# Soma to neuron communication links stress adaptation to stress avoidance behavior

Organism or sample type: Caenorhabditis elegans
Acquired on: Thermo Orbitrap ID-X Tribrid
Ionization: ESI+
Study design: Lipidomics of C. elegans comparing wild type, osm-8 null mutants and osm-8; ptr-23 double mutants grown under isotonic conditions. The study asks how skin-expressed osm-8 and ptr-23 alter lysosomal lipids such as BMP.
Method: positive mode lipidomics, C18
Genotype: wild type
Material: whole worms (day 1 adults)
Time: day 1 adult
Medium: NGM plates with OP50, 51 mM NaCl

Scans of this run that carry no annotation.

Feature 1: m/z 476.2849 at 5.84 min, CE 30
59.0603 (70%) 71.9388 (47%) 88.1121 (100%) 123.0800 (46%) 162.1651 (46%) 273.8075 (44%) 281.0289 (48%)

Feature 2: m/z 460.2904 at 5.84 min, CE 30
88.1121 (100%) 119.0853 (93%) 135.0804 (43%) 181.0853 (41%) 258.8650 (42%) 267.8491 (49%) 410.0861 (47%) 414.8535 (41%)

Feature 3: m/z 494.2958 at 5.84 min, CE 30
59.0604 (100%) 212.1694 (96%) 257.0216 (93%) 372.0174 (94%)

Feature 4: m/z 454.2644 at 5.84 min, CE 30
67.3283 (84%) 68.4516 (93%) 95.1387 (89%) 154.3910 (100%) 281.9927 (99%) 304.7798 (85%) 369.6592 (89%)

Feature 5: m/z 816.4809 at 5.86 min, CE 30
86.0965 (3%) 91.0540 (4%) 93.0696 (5%) 95.0855 (4%) 105.0698 (3%) 107.0855 (3%) 117.0700 (4%) 119.0852 (4%) 121.1015 (3%) 131.0856 (4%) 133.1014 (3%) 145.1015 (3%) 147.1169 (3%) 159.1170 (3%) 175.1485 (3%) 184.0730 (100%) 185.0763 (3%) 201.1634 (5%) 267.2110 (3%) 285.2220 (2%) 359.2582 (6%) 643.4695 (7%)

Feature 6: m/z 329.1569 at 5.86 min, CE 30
54.0461 (54%) 183.0623 (76%) 195.8690 (57%) 255.1183 (63%) 274.9901 (58%) 329.1556 (100%)

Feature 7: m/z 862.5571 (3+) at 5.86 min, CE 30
184.0728 (100%) 202.1067 (10%) 216.1236 (20%) 247.4027 (6%) 285.1824 (11%) 485.3028 (6%) 679.4909 (17%) 790.5340 (7%) 862.5506 (29%) 1201.2493 (9%) 1797.0259 (7%)

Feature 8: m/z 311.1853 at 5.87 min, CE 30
52.1624 (85%) 53.2304 (88%) 54.6237 (94%) 79.5904 (94%) 90.8644 (90%) 129.7005 (85%) 260.4010 (87%) 284.7281 (100%)

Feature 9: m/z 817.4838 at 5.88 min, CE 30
86.0961 (4%) 91.0543 (3%) 93.0700 (2%) 117.0695 (2%) 119.0864 (2%) 131.0860 (3%) 145.1016 (3%) 184.0731 (100%) 185.0764 (8%) 359.2593 (2%) 644.4794 (3%)

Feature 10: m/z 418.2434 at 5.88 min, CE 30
59.0603 (66%) 74.0961 (52%) 81.8733 (50%) 88.1122 (100%) 97.0097 (48%) 187.8866 (52%)

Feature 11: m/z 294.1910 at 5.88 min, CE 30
60.3710 (69%) 64.3980 (94%) 88.0987 (78%) 100.6724 (100%) 116.8661 (76%) 154.5605 (81%) 178.9679 (82%)

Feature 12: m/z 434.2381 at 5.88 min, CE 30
74.0963 (40%) 88.1120 (100%) 99.0438 (33%) 111.0801 (30%) 371.8636 (29%)

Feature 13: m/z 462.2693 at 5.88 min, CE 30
59.0604 (49%) 88.1116 (100%) 96.0206 (39%) 247.1550 (41%) 294.7570 (44%)

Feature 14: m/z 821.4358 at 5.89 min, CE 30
86.0965 (3%) 124.9997 (3%) 178.9713 (2%) 184.0731 (100%) 185.0765 (7%) 665.4531 (2%)

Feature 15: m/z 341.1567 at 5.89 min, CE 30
83.9457 (43%) 97.0647 (70%) 123.0412 (48%) 290.7330 (47%) 302.8015 (49%) 322.9074 (58%) 341.1581 (100%)

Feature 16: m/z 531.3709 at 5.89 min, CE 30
59.0602 (100%) 77.8718 (19%) 88.1117 (19%) 213.8572 (16%)

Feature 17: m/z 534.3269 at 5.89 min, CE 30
62.6216 (68%) 88.1118 (100%) 88.1316 (56%) 122.2578 (62%) 166.7170 (61%) 220.6838 (57%) 305.3716 (69%) 471.2628 (58%)

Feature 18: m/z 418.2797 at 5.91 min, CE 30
74.0964 (42%) 81.0639 (34%) 88.1120 (100%) 131.1419 (36%)

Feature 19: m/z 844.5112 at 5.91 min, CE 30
184.0731 (100%) 643.4783 (2%) 661.4831 (15%) 785.4711 (5%)

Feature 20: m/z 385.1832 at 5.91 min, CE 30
59.0599 (79%) 65.0804 (52%) 88.1118 (100%) 97.0645 (93%) 109.0644 (67%) 123.0416 (62%) 131.1054 (48%) 232.2898 (54%)

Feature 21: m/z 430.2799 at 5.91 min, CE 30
52.8271 (33%) 59.3783 (34%) 87.8017 (30%) 88.1118 (100%) 127.4341 (34%)

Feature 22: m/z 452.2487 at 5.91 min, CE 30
59.0604 (83%) 89.0598 (100%) 183.1221 (73%) 217.1343 (85%) 239.1501 (89%) 253.1127 (89%) 277.7644 (76%)

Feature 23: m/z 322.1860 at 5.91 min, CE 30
54.8464 (88%) 56.8176 (95%) 71.1807 (95%) 110.0553 (94%) 119.5692 (100%)

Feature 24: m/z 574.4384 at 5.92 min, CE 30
63.3221 (32%) 102.1276 (100%) 114.7170 (37%) 153.5417 (31%) 171.1575 (35%) 220.6483 (30%) 231.3196 (35%)

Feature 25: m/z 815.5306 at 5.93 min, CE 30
86.0964 (5%) 125.0002 (3%) 184.0731 (100%) 185.0766 (16%) 186.0772 (9%)

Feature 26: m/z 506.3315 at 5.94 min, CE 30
85.3222 (24%) 88.1120 (100%) 183.3187 (25%) 377.1867 (33%) 461.7936 (27%)

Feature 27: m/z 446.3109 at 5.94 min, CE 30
55.0610 (25%) 88.1120 (100%) 248.4183 (23%) 295.3472 (27%) 311.4808 (26%)

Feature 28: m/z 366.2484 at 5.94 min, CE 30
99.2050 (95%) 214.4932 (100%)

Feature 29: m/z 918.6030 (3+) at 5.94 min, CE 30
202.1079 (26%) 284.1860 (10%) 285.1823 (16%) 385.2697 (12%) 476.3154 (18%) 517.3552 (12%) 617.9137 (17%) 618.4081 (28%) 659.4424 (11%) 759.9907 (13%) 768.4658 (9%) 790.1813 (14%) 817.8735 (12%) 818.2157 (14%) 868.5609 (13%) 884.9211 (12%) 918.6010 (100%) 1143.7296 (10%) 1152.7281 (13%) 1284.8359 (10%) 1285.3187 (10%) 1435.9296 (13%)

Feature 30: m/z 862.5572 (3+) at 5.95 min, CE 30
184.0732 (100%) 184.1697 (3%) 202.1078 (7%) 203.1116 (3%) 216.1233 (14%) 217.1251 (3%) 284.1849 (4%) 285.1830 (7%) 367.2608 (3%) 385.2696 (4%) 476.8192 (4%) 485.2902 (4%) 533.8354 (3%) 618.4114 (4%) 679.4855 (3%) 723.4841 (5%) 790.5115 (7%) 817.5090 (3%) 862.5527 (19%) 1144.2119 (4%) 1144.7267 (3%) 1200.7516 (4%)

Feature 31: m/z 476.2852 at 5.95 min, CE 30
59.0603 (57%) 88.1118 (100%) 102.1279 (60%) 113.0590 (53%) 174.8900 (54%) 333.7138 (84%) 383.8531 (46%)

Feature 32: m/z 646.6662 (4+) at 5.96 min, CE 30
202.1080 (32%) 216.1245 (43%) 284.1849 (22%) 284.6837 (25%) 285.1862 (13%) 325.7234 (18%) 334.7280 (23%) 426.2739 (14%) 485.2860 (18%) 506.6685 (21%) 507.0014 (14%) 533.3295 (18%) 567.3609 (17%) 593.1357 (18%) 646.6675 (100%) 667.9072 (14%) 775.4629 (12%) 869.5734 (12%) 917.0369 (11%) 982.5803 (15%) 1762.8521 (13%) 2344.2974 (12%)

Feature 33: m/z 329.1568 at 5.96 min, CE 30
71.9870 (90%) 97.9741 (100%) 192.1732 (89%) 192.1927 (95%) 223.7982 (92%) 329.1567 (91%)

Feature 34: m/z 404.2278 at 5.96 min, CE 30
88.1121 (100%) 107.9117 (38%) 129.0288 (32%) 229.2494 (29%)

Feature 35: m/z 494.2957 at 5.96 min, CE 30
88.8089 (100%) 102.1277 (99%) 152.0248 (86%) 294.8839 (87%) 321.4026 (86%)

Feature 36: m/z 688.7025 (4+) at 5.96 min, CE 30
202.1071 (17%) 208.0466 (14%) 284.1845 (16%) 375.7662 (21%) 426.7786 (16%) 476.3183 (38%) 534.3538 (19%) 601.0651 (20%) 601.3983 (19%) 688.7023 (100%) 857.2211 (23%) 860.0521 (18%) 868.5441 (21%) 1215.8745 (15%) 1514.6285 (17%) 2115.9287 (20%)

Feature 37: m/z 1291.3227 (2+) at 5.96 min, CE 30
184.1692 (16%) 202.1076 (20%) 216.1229 (39%) 284.1863 (16%) 285.1804 (28%) 298.2012 (21%) 367.2574 (10%) 385.2692 (19%) 467.3472 (10%) 485.2878 (13%) 499.3036 (19%) 750.5186 (9%) 782.4775 (12%) 851.5304 (10%) 1043.1743 (12%) 1100.2078 (11%) 1141.2209 (14%) 1184.7797 (13%) 1291.3285 (100%) 1292.8313 (25%) 1719.1124 (9%) 2399.5022 (9%)

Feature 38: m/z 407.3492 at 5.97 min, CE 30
65.0276 (59%) 119.0980 (64%) 150.4405 (64%) 154.5166 (64%) 407.3502 (100%)

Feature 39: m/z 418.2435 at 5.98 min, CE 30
88.1118 (100%) 390.6267 (60%)

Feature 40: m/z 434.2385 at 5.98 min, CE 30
68.1403 (56%) 88.1122 (100%) 100.2675 (53%) 101.5795 (52%) 109.0649 (74%) 169.0868 (64%)

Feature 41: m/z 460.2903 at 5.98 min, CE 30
59.0602 (64%) 88.1122 (98%) 102.1281 (69%) 119.0855 (86%) 250.7872 (57%) 346.8647 (57%) 347.1803 (100%) 348.1794 (84%)

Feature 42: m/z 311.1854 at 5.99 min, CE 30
61.0773 (91%) 83.9781 (76%) 92.9373 (96%) 123.0804 (100%) 130.1626 (75%)

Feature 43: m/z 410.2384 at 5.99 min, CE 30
52.9296 (81%) 55.0541 (87%) 56.9618 (77%) 106.9503 (80%) 139.9205 (100%) 276.8440 (79%)

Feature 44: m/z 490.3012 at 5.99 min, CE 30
88.1116 (78%) 102.1268 (39%) 285.6980 (35%) 377.1881 (41%) 378.1912 (100%) 434.2568 (44%)

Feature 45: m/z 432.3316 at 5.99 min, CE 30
59.0603 (26%) 88.1119 (100%) 102.1272 (21%) 119.0856 (27%)

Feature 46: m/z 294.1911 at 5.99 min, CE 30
62.1868 (100%) 86.8040 (79%) 112.2427 (75%) 121.1465 (84%)

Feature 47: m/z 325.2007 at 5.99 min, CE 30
79.8890 (74%) 123.0811 (80%) 139.1115 (100%) 169.0868 (94%) 320.9599 (78%)

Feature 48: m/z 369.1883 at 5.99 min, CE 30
221.0356 (100%) 224.1917 (88%) 231.7612 (84%)

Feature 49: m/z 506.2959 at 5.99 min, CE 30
65.0737 (38%) 88.1119 (100%) 97.0647 (32%) 118.8919 (36%) 123.0804 (34%) 377.1870 (53%) 415.0669 (30%)

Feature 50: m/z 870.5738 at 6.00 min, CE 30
141.8987 (3%) 184.0732 (100%) 687.4935 (5%)

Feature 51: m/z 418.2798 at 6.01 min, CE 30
67.7302 (30%) 73.7594 (39%) 74.6877 (35%) 86.2424 (33%) 88.1120 (100%) 227.3441 (37%) 240.4873 (36%)

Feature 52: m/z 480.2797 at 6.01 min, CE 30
68.0652 (91%) 142.9717 (100%) 267.9115 (100%) 269.1736 (95%)

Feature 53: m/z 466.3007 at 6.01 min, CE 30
113.0589 (100%) 123.0802 (86%) 129.2217 (88%) 439.8769 (95%)

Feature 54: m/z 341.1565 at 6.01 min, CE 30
56.9458 (94%) 107.0049 (76%) 133.0364 (85%) 141.0148 (88%) 263.3128 (100%) 292.7558 (83%) 316.8747 (98%)

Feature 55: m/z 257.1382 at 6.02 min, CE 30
56.7261 (100%) 91.6128 (94%)

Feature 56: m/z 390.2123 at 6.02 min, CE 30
88.1122 (14%) 96.9799 (9%) 149.0231 (100%) 167.0344 (12%) 280.1721 (11%)

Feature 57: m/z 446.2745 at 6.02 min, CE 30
50.0056 (46%) 84.1176 (41%) 88.1121 (100%) 96.8784 (48%)

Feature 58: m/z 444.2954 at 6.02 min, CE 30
59.0602 (69%) 88.1121 (100%) 111.7048 (60%) 136.7451 (50%)

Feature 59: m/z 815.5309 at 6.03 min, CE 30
86.0962 (5%) 125.0002 (3%) 184.0731 (100%) 185.0765 (16%) 186.0775 (11%)

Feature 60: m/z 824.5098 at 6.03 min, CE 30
125.0001 (2%) 146.9817 (13%) 184.0732 (100%) 185.0762 (2%) 619.4636 (2%) 640.4398 (8%) 641.4438 (21%) 765.4369 (5%) 824.5215 (2%)
